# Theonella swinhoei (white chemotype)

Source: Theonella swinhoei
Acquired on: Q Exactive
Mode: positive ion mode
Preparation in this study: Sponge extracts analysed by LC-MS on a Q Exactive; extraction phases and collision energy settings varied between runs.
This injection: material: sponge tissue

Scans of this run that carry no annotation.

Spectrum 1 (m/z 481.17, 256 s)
92.1002; 162 / 136.0617; 162 / 138.0546; 112 / 168.0648; 91 / 184.0732; 125 / 187.0787; 102 /
204.0861; 131 / 215.1024; 1000 / 267.1079; 98 / 268.1016; 80 / 305.1696; 95 / 319.1027; 90 /
368.0946; 129 / 463.1533; 108

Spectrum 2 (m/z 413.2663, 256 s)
54.9947; 40 / 69.0988; 45 / 136.0616; 117 / 213.1232; 79 / 220.0820; 101 / 238.0930; 1000 /
282.7105; 51 / 413.2655; 224

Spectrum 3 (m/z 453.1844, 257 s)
136.0615; 1000 / 202.0817; 293 / 252.1084; 434 / 268.1032; 46

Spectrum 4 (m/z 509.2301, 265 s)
60.0814; 43 / 136.0619; 301 / 155.0638; 1000 / 156.0673; 47 / 170.1826; 45 / 199.0539; 178 /
214.1373; 378 / 245.2175; 44 / 297.0026; 44

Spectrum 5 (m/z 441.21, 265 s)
136.0617; 1000 / 137.0653; 67 / 190.1071; 851 / 191.1103; 66 / 252.1082; 359

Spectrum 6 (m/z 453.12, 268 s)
87.9678; 50 / 92.1065; 98 / 132.9162; 57 / 132.9266; 58 / 136.0618; 1000 / 159.0302; 62 /
201.0860; 104 / 202.0831; 57 / 202.1066; 95 / 252.1094; 331 / 291.0674; 74 / 347.0951; 68 /
453.1215; 97

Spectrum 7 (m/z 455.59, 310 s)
81.0344; 86 / 112.0508; 1000 / 136.0615; 546 / 192.0766; 217 / 332.0760; 114

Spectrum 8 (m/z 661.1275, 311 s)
92.1065; 51 / 136.0615; 1000 / 138.0763; 51 / 176.9159; 56 / 216.0879; 70 / 332.0740; 108 /
366.2130; 399 / 381.8163; 52 / 545.2002; 52

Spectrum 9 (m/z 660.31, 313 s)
92.9632; 48 / 122.1309; 54 / 136.0616; 1000 / 216.0899; 68 / 248.9219; 53 / 287.7904; 78 /
332.0754; 450 / 366.2115; 719 / 367.2169; 92 / 371.1710; 56

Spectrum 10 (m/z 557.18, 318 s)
152.0565; 164 / 174.0383; 856 / 290.0852; 1000 / 291.0881; 147

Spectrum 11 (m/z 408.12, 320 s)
70.0660; 110 / 84.0814; 127 / 92.0999; 209 / 112.0509; 327 / 127.0331; 88 / 129.1033; 93 /
136.0622; 79 / 140.0686; 287 / 170.0806; 103 / 185.0982; 1000 / 186.1059; 290 / 230.0954; 294 /
362.8079; 75 / 364.1320; 124

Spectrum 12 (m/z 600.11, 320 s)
112.0508; 1000 / 136.0618; 288 / 192.0766; 307 / 216.0874; 278

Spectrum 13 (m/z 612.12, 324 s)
92.0996; 106 / 111.0443; 45 / 112.0509; 1000 / 136.0615; 603 / 170.0803; 78 / 185.0986; 57 /
192.0769; 194 / 216.0873; 526 / 290.0530; 50 / 332.0747; 75 / 355.0707; 55 / 412.0399; 66 /
423.1103; 185 / 492.0661; 84

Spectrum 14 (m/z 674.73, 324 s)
186.1057; 107 / 230.0948; 169 / 366.2116; 1000 / 367.2145; 189

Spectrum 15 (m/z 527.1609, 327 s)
137.0457; 182 / 159.0276; 1000 / 188.0917; 198 / 275.0748; 235

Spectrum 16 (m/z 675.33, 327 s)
126.0547; 55 / 186.0767; 41 / 230.0951; 146 / 366.2117; 1000 / 367.2173; 288

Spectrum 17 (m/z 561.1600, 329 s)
112.0507; 121 / 305.1699; 181 / 481.2021; 1000 / 482.2050; 250

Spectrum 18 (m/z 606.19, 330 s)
112.0508; 70 / 176.0564; 1000 / 177.0599; 70 / 194.0668; 564 / 266.0888; 52 / 320.0983; 423 /
321.1016; 85 / 338.1071; 130 / 500.2099; 80

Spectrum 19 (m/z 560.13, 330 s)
112.0507; 188 / 136.0614; 62 / 192.0765; 69 / 216.0877; 54 / 305.1699; 198 / 345.2119; 113 /
481.2018; 1000

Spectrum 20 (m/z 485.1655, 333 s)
112.0507; 69 / 126.0248; 56 / 136.0756; 186 / 165.0546; 50 / 170.0140; 55 / 182.0810; 100 /
185.0979; 1000 / 186.1046; 159 / 229.0876; 201 / 318.1265; 157 / 360.1443; 63 / 441.1746; 273 /
441.6766; 146 / 442.1767; 63

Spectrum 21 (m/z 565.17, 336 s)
81.0341; 75 / 136.0616; 1000 / 137.0655; 55 / 216.0878; 117 / 332.0745; 209

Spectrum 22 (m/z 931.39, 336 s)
138.0546; 296 / 168.0657; 99 / 173.0922; 671 / 186.0765; 90 / 262.1389; 451 / 302.1339; 627 /
329.1349; 90 / 391.1828; 441 / 445.1911; 151 / 534.2401; 1000 / 535.2468; 138 / 719.3072; 446 /
720.3097; 89 / 922.3886; 84

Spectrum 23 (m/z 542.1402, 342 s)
81.0340; 104 / 136.0617; 1000 / 137.0655; 64 / 150.0774; 100

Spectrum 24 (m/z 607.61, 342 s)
92.1063; 56 / 112.0508; 1000 / 136.0615; 357 / 138.0550; 45 / 152.0569; 44 / 192.0769; 176 /
216.0878; 198 / 332.0780; 40

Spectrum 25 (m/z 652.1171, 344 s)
81.0340; 630 / 152.0564; 1000 / 161.0595; 110

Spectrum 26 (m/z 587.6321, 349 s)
92.1063; 47 / 112.0507; 1000 / 136.0616; 598 / 152.0564; 616 / 161.0594; 103 / 174.1124; 188 /
192.0773; 47 / 216.0874; 351 / 232.0828; 89

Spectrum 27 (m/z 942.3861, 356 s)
138.0547; 1000 / 139.0583; 47 / 144.0649; 110 / 152.0560; 45 / 168.0655; 367 / 186.0757; 384 /
204.0864; 841 / 230.8314; 49 / 444.1994; 155 / 485.3419; 70 / 572.2372; 86

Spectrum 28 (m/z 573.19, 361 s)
81.0340; 141 / 152.0566; 646 / 153.0607; 43 / 298.0893; 1000 / 299.0923; 126

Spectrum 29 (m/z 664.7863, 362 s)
147.0914; 1000 / 148.0950; 87 / 359.0997; 363 / 389.1047; 52 / 456.7233; 80

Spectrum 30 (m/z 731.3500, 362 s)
215.1387; 103 / 312.1912; 1000 / 313.1944; 146 / 314.1345; 43

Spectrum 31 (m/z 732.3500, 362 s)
167.0926; 60 / 215.1385; 116 / 312.1910; 1000 / 313.1941; 240 / 348.1545; 68 / 405.1755; 47 /
538.2302; 46 / 556.2394; 110 / 639.2764; 203

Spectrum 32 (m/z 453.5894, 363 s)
101.0712; 144 / 129.1022; 338 / 130.0863; 53 / 142.1225; 54 / 143.1175; 63 / 147.1125; 62 /
171.1127; 89 / 187.1439; 1000 / 188.1471; 81 / 199.1071; 68 / 213.1228; 69 / 215.1389; 117 /
258.1447; 54 / 276.1548; 61

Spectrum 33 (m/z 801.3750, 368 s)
70.0658; 72 / 92.1060; 81 / 213.0881; 100 / 255.1079; 277 / 385.1819; 224 / 417.1960; 93 /
440.6515; 58 / 573.3022; 83 / 597.2631; 435 / 598.2677; 92 / 696.3358; 67 / 697.3323; 60 /
739.7145; 58 / 801.3751; 1000

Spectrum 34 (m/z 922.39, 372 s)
138.0548; 1000 / 144.0658; 70 / 168.0654; 403 / 186.0755; 410 / 204.0863; 708 / 301.1413; 55 /
302.1348; 180 / 605.2669; 67 / 701.3024; 92 / 775.9169; 55 / 790.3412; 83 / 817.3588; 85 /
818.3694; 64 / 908.0037; 59

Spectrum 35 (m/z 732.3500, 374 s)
167.0926; 391 / 264.1461; 72 / 348.1545; 258 / 405.1769; 196 / 499.2188; 134 / 527.2129; 111 /
538.2300; 135 / 539.2150; 119 / 556.2397; 514 / 584.2344; 86 / 594.2598; 90 / 602.2451; 98 /
639.2767; 1000 / 714.3356; 252

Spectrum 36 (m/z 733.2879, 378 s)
70.0657; 142 / 167.0926; 1000 / 264.1452; 164 / 348.1146; 73 / 348.1544; 931 / 349.1586; 173 /
405.1755; 393 / 499.2195; 253 / 538.2267; 239 / 539.2161; 231 / 556.2407; 454 / 594.2537; 129 /
639.2762; 537 / 640.2778; 268

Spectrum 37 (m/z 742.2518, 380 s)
72.0820; 49 / 102.0571; 46 / 185.0985; 67 / 287.0490; 173 / 344.0721; 46 / 476.1256; 159 /
493.1472; 46 / 535.1984; 76 / 611.1881; 123 / 612.1940; 53 / 639.1854; 340 / 640.1843; 61 /
698.2590; 1000 / 699.2632; 406

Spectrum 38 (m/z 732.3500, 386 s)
167.0925; 325 / 348.1545; 264 / 405.1761; 224 / 420.1981; 107 / 499.2178; 117 / 527.2135; 115 /
538.2288; 156 / 539.2136; 150 / 556.2394; 486 / 584.2350; 87 / 594.2560; 74 / 602.2454; 89 /
639.2763; 1000 / 714.3346; 223

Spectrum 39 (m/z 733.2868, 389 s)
167.0926; 1000 / 168.0961; 83 / 264.1451; 151 / 348.1546; 557 / 349.1585; 109 / 405.1765; 203 /
420.1987; 151 / 499.2196; 129 / 538.2269; 103 / 539.2143; 164 / 556.2401; 294 / 557.2407; 92 /
639.2772; 345 / 640.2773; 106

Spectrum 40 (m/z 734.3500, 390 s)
167.0925; 570 / 168.0964; 137 / 348.1543; 358 / 405.1759; 233 / 420.1994; 187 / 421.2008; 198 /
499.2174; 148 / 538.2288; 154 / 539.2173; 200 / 556.2393; 510 / 557.2428; 224 / 639.2766; 1000 /
640.2791; 491 / 715.3464; 313

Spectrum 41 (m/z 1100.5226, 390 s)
85.0373; 62 / 94.9064; 57 / 164.1648; 62 / 188.7787; 58 / 201.0095; 56 / 248.7396; 55 /
298.0782; 58 / 472.1259; 61 / 583.1591; 63 / 597.2615; 127 / 858.6094; 73 / 872.4591; 82 /
1022.1975; 72 / 1100.5229; 1000

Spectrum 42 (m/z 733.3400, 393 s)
167.0925; 262 / 348.1545; 345 / 405.1758; 253 / 499.2183; 132 / 527.2126; 131 / 538.2290; 166 /
539.2164; 187 / 556.2392; 510 / 557.2419; 152 / 594.2561; 90 / 602.2466; 96 / 639.2764; 1000 /
640.2791; 388 / 714.3348; 144

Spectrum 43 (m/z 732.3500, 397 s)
120.0809; 41 / 167.0925; 1000 / 168.0963; 60 / 264.1450; 187 / 348.1549; 41 / 360.1774; 192 /
420.1983; 42 / 550.2400; 122 / 551.2441; 41 / 556.2390; 79 / 639.2764; 146 / 714.3347; 653 /
715.3391; 310

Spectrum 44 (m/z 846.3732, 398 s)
70.0659; 238 / 92.1063; 118 / 126.0550; 77 / 138.0543; 62 / 186.0753; 192 / 204.0869; 95 /
215.1390; 1000 / 216.1417; 76 / 217.0829; 50 / 297.7268; 52 / 489.5104; 62

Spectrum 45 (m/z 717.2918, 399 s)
70.0659; 135 / 453.2147; 61 / 483.2224; 286 / 511.2188; 210 / 522.2339; 501 / 523.2303; 182 /
540.2450; 908 / 541.2443; 237 / 568.2378; 63 / 578.2607; 205 / 579.2656; 50 / 586.2505; 67 /
623.2811; 1000 / 624.2842; 383

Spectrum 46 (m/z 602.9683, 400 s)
129.1019; 567 / 207.1134; 128 / 213.1230; 253 / 226.1185; 127 / 244.1286; 124 / 261.1444; 268 /
341.0573; 256 / 357.0544; 276 / 376.2543; 283 / 383.1798; 139 / 385.1834; 137 / 387.0615; 539 /
597.2606; 1000 / 598.2632; 351

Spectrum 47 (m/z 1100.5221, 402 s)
92.0993; 16 / 213.0869; 20 / 255.1090; 55 / 284.1611; 18 / 312.1562; 15 / 385.1809; 82 /
597.2611; 184 / 598.2684; 45 / 696.3312; 48 / 872.4402; 77 / 873.4457; 33 / 912.4051; 42 /
1029.4818; 33 / 1100.5206; 1000

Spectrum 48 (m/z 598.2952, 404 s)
129.1023; 1000 / 132.1018; 334 / 188.0916; 441 / 199.0710; 531 / 226.1180; 500 / 234.1447; 388 /
244.1295; 452 / 261.1444; 692 / 262.1472; 317 / 301.0792; 350 / 356.1861; 416 / 362.2385; 702 /
385.1834; 439 / 477.2689; 421

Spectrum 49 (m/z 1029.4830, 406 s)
92.1060; 111 / 236.9403; 39 / 284.1614; 54 / 385.1830; 182 / 425.0870; 53 / 494.5200; 43 /
541.1183; 43 / 597.2637; 244 / 598.2708; 57 / 640.5914; 52 / 912.4108; 69 / 918.7680; 56 /
930.4208; 56 / 1029.4805; 1000

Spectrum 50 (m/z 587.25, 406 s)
86.0969; 297 / 129.1022; 388 / 136.0757; 1000 / 193.0968; 324 / 221.0917; 286 / 253.1173; 428 /
278.1126; 276 / 307.1407; 154 / 335.1342; 251 / 339.1331; 210 / 470.2019; 345 / 569.3378; 255 /
585.3512; 182 / 587.2425; 749

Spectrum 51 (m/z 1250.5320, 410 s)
155.0591; 35 / 216.8340; 42 / 239.7643; 42 / 764.3690; 50 / 1218.5056; 666 / 1219.5022; 245 /
1250.5303; 1000

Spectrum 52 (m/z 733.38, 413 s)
167.0925; 1000 / 168.0966; 103 / 187.1076; 47 / 264.1451; 215 / 282.1550; 62 / 360.1770; 121 /
420.1984; 310 / 421.2007; 92 / 550.2426; 70 / 714.3351; 564 / 715.3411; 424 / 716.3455; 355 /
717.3521; 102 / 733.3777; 873

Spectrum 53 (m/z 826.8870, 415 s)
159.0915; 275 / 187.1075; 1000 / 230.1134; 69 / 244.1072; 56 / 267.0958; 49 / 284.1249; 66 /
301.1499; 71 / 429.1895; 72 / 612.7812; 62 / 627.2997; 58 / 642.3065; 66 / 725.8279; 46 /
755.7842; 49 / 808.4020; 46

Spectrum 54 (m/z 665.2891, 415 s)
147.0915; 1000 / 148.0951; 99 / 359.0995; 381 / 360.1028; 69 / 456.7224; 48 / 486.2402; 52 /
486.7436; 42

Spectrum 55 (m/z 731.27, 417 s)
167.0926; 1000 / 264.1453; 243 / 304.1283; 115 / 342.1659; 216 / 360.1767; 137 / 420.1986; 371 /
536.2131; 419 / 537.2173; 127 / 554.2239; 332 / 555.2261; 121 / 582.2180; 408 / 583.2178; 126 /
714.3351; 917 / 731.2634; 156

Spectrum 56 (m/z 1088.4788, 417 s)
89.9954; 44 / 311.0906; 46 / 519.1931; 55 / 732.3431; 75 / 1039.1437; 64 / 1056.4508; 604 /
1057.4611; 410 / 1088.4734; 1000

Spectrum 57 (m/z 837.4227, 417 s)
70.0659; 260 / 86.0483; 52 / 270.8773; 75 / 364.9821; 64 / 392.3604; 64 / 626.7582; 83 /
756.4190; 86 / 819.4108; 1000 / 820.4122; 332 / 837.4185; 429

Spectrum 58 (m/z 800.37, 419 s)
385.1812; 46 / 597.2639; 125 / 686.3322; 81 / 686.8362; 72 / 727.3134; 292 / 727.8139; 221 /
728.3133; 106 / 736.3185; 423 / 736.8202; 328 / 737.3196; 168 / 791.3632; 99 / 791.8614; 96 /
792.3593; 63 / 800.3659; 1000

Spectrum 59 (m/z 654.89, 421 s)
136.0617; 52 / 161.1072; 96 / 284.1715; 56 / 344.1421; 67 / 349.1756; 50 / 362.1706; 96 /
405.1764; 126 / 409.1964; 1000 / 433.2080; 46 / 504.1973; 101 / 521.2241; 60

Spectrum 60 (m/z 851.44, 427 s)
279.1329; 217 / 294.1433; 31 / 312.1548; 85 / 365.2198; 26 / 383.2267; 24 / 714.0362; 70 /
714.3676; 102 / 714.7000; 76 / 715.0380; 52 / 832.4053; 81 / 833.4238; 601 / 834.4260; 294 /
851.4346; 1000

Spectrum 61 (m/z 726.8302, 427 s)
136.0756; 1000 / 290.1132; 241 / 299.1394; 83 / 308.1250; 77 / 710.3593; 270 / 711.3604; 100

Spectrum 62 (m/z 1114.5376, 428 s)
255.1093; 40 / 341.1206; 24 / 369.1905; 22 / 385.1844; 45 / 597.2637; 234 / 598.2651; 23 /
834.3546; 24 / 872.7283; 25 / 886.4641; 98 / 887.4633; 26 / 945.2761; 22 / 1031.8386; 22 /
1039.3801; 30 / 1114.5386; 1000

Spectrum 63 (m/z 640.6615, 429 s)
199.0710; 279 / 207.1129; 241 / 217.0819; 230 / 226.1184; 227 / 244.1286; 342 / 421.1735; 205 /
447.6988; 322 / 489.3394; 324 / 579.2802; 303 / 597.2612; 1000 / 598.2631; 365 / 604.3668; 295 /
605.3646; 179 / 640.6626; 249

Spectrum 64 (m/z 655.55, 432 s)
187.1075; 1000 / 202.0645; 209 / 212.0067; 246 / 214.0045; 251 / 260.1061; 501 / 342.1477; 502 /
344.1419; 684 / 345.1458; 159 / 356.1430; 103 / 359.1732; 315 / 409.1972; 123 / 429.1830; 91 /
470.2061; 172 / 580.5336; 88

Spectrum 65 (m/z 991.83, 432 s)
200.0483; 57 / 202.0643; 257 / 344.1419; 1000 / 345.1436; 168 / 356.1415; 115 / 883.7866; 97 /
884.3013; 57 / 891.7964; 152 / 892.2963; 57 / 892.8010; 279 / 893.3004; 181 / 900.7986; 54 /
901.3018; 99 / 901.8022; 180

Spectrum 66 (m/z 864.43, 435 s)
385.2076; 77 / 602.2769; 55 / 832.4111; 49 / 845.4191; 109 / 846.4213; 872 / 847.4251; 455 /
864.4308; 1000

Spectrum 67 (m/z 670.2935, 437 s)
150.0773; 87 / 161.1071; 131 / 284.1723; 68 / 349.1748; 111 / 350.1821; 98 / 362.1712; 41 /
409.1962; 1000 / 410.1993; 210 / 504.1971; 67

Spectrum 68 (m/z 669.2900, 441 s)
150.0773; 135 / 161.1071; 93 / 284.1729; 63 / 349.1747; 56 / 409.1961; 1000 / 433.2070; 45 /
504.1961; 104 / 521.2238; 77

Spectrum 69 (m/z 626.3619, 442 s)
70.0657; 296 / 72.0813; 74 / 86.0969; 148 / 120.0807; 61 / 127.0978; 62 / 136.0755; 62 /
213.1596; 79 / 257.1494; 105 / 353.1922; 111 / 370.2199; 122 / 582.3727; 132 / 608.3491; 94 /
609.3378; 117 / 626.3605; 1000

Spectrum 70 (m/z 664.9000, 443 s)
185.0980; 747 / 186.1055; 264 / 212.0067; 546 / 214.0047; 664 / 269.1101; 172 / 328.1837; 1000 /
329.1860; 224 / 569.2045; 144 / 574.8766; 173 / 575.2090; 142 / 575.5423; 165 / 580.5466; 165 /
580.8813; 226 / 581.2145; 185

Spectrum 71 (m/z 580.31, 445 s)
310.1502; 46 / 502.2788; 44 / 503.2618; 120 / 530.2715; 1000 / 531.2733; 346 / 548.2823; 256 /
549.2858; 98

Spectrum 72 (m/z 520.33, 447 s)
72.0814; 65 / 86.0969; 85 / 87.0445; 93 / 89.0602; 988 / 120.0809; 133 / 133.0859; 1000 /
134.0896; 65 / 177.1120; 375 / 183.1488; 74 / 231.1335; 141 / 293.1492; 79 / 358.0999; 92 /
363.2181; 67 / 503.3054; 86

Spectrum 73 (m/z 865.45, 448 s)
243.1701; 18 / 821.4305; 21 / 833.4250; 232 / 834.4268; 121 / 846.4218; 208 / 847.4359; 433 /
848.4406; 189 / 865.4500; 1000

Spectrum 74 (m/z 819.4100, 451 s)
514.2401; 21 / 532.2533; 15 / 550.2645; 14 / 657.3049; 13 / 742.3853; 9 / 744.3694; 9 /
784.3835; 11 / 785.3862; 15 / 788.3990; 20 / 801.3993; 25 / 802.4167; 135 / 803.4118; 28 /
817.4282; 30 / 819.4113; 1000

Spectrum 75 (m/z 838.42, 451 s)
802.4020; 41 / 805.4075; 83 / 818.4312; 82 / 819.4129; 1000 / 820.4146; 578 / 821.4149; 167 /
836.4399; 113 / 838.4258; 668

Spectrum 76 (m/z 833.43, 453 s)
514.2438; 24 / 532.2485; 14 / 548.2894; 10 / 671.3165; 13 / 689.3242; 6 / 756.4083; 5 /
798.3988; 6 / 799.4030; 11 / 802.4220; 32 / 803.4194; 6 / 815.4118; 14 / 816.4313; 116 /
817.4273; 45 / 833.4252; 1000

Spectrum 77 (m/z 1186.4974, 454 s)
243.1698; 81 / 881.3693; 467 / 882.3820; 176 / 913.3954; 435 / 914.4006; 92 / 1025.4218; 296 /
1026.4291; 99 / 1057.4487; 223 / 1058.4502; 98 / 1137.4480; 93 / 1154.4764; 1000 / 1155.4636; 642 /
1168.4822; 71 / 1186.4963; 871

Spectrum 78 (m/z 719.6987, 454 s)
155.0812; 279 / 200.1028; 774 / 217.1335; 276 / 243.1084; 248 / 269.1243; 250 / 271.1765; 307 /
299.1701; 137 / 314.1460; 222 / 426.2733; 186 / 686.8519; 354 / 687.3552; 348 / 715.3632; 1000 /
715.8641; 952 / 716.3622; 562

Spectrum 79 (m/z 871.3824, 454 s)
129.1020; 69 / 136.0754; 397 / 263.1389; 664 / 447.2002; 118 / 478.2315; 72 / 485.9167; 71 /
576.2119; 92 / 633.2299; 73 / 732.3480; 81 / 761.3768; 1000 / 762.3758; 561 / 763.3804; 107 /
852.4164; 327 / 853.4071; 102

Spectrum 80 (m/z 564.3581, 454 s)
70.0658; 160 / 72.0814; 50 / 86.0970; 110 / 87.0445; 120 / 89.0602; 1000 / 131.0703; 45 /
133.0859; 790 / 134.0892; 44 / 147.0437; 45 / 177.1119; 191

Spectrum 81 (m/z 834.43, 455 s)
803.4141; 176 / 816.4308; 56 / 817.4302; 1000 / 834.4318; 331

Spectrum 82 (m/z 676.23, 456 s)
159.0762; 194 / 166.0861; 815 / 186.1057; 871 / 207.1122; 235 / 214.0047; 167 / 230.0953; 885 /
235.1075; 161 / 253.1178; 1000 / 292.1292; 194 / 306.1427; 227 / 433.2048; 211 / 447.7003; 330 /
506.2420; 196 / 597.2625; 388

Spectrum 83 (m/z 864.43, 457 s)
833.4249; 614 / 845.4286; 69 / 846.4213; 590 / 847.4360; 1000 / 864.4351; 562

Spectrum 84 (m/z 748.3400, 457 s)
267.1236; 58 / 295.1183; 86 / 712.3194; 65 / 714.3351; 49 / 730.3289; 48 / 732.3454; 1000 /
748.3395; 159

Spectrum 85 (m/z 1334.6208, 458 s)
255.1088; 48 / 385.1850; 46 / 580.2385; 15 / 597.2621; 165 / 598.2670; 17 / 732.3463; 60 /
750.3563; 14 / 912.4099; 31 / 1106.5447; 56 / 1107.5469; 34 / 1187.5669; 47 / 1188.5541; 32 /
1316.6061; 14 / 1334.6212; 1000

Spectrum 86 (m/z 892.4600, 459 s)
243.1703; 22 / 322.1138; 24 / 732.3475; 19 / 754.3224; 20 / 839.4125; 25 / 843.4072; 15 /
860.4360; 374 / 861.4391; 193 / 874.4518; 17 / 875.4527; 22 / 892.4626; 1000

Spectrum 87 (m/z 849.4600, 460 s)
732.3412; 36 / 817.4302; 77 / 818.4177; 174 / 831.4453; 676 / 832.4454; 388 / 833.4240; 57 /
849.4550; 1000

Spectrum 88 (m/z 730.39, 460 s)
167.0922; 49 / 680.3516; 48 / 681.3381; 53 / 698.3607; 1000 / 699.3643; 400 / 712.3895; 88 /
713.3918; 41 / 730.3883; 981

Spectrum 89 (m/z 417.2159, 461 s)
70.0658; 1000 / 256.1768; 136 / 284.1709; 78 / 341.1927; 83 / 353.1926; 291 / 366.1771; 125 /
370.2200; 59 / 388.2131; 159 / 394.2087; 234 / 402.2279; 82 / 403.2200; 63 / 408.2114; 152 /
408.7124; 74 / 410.2503; 115

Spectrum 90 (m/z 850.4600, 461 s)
818.4202; 103 / 819.4113; 162 / 831.4460; 840 / 832.4485; 578 / 833.4281; 1000 / 850.4546; 720

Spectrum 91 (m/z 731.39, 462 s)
167.0925; 43 / 680.3522; 62 / 681.3406; 85 / 697.3125; 41 / 698.3611; 1000 / 699.3639; 563 /
700.3659; 145 / 714.3343; 137 / 715.3190; 68 / 731.3908; 679
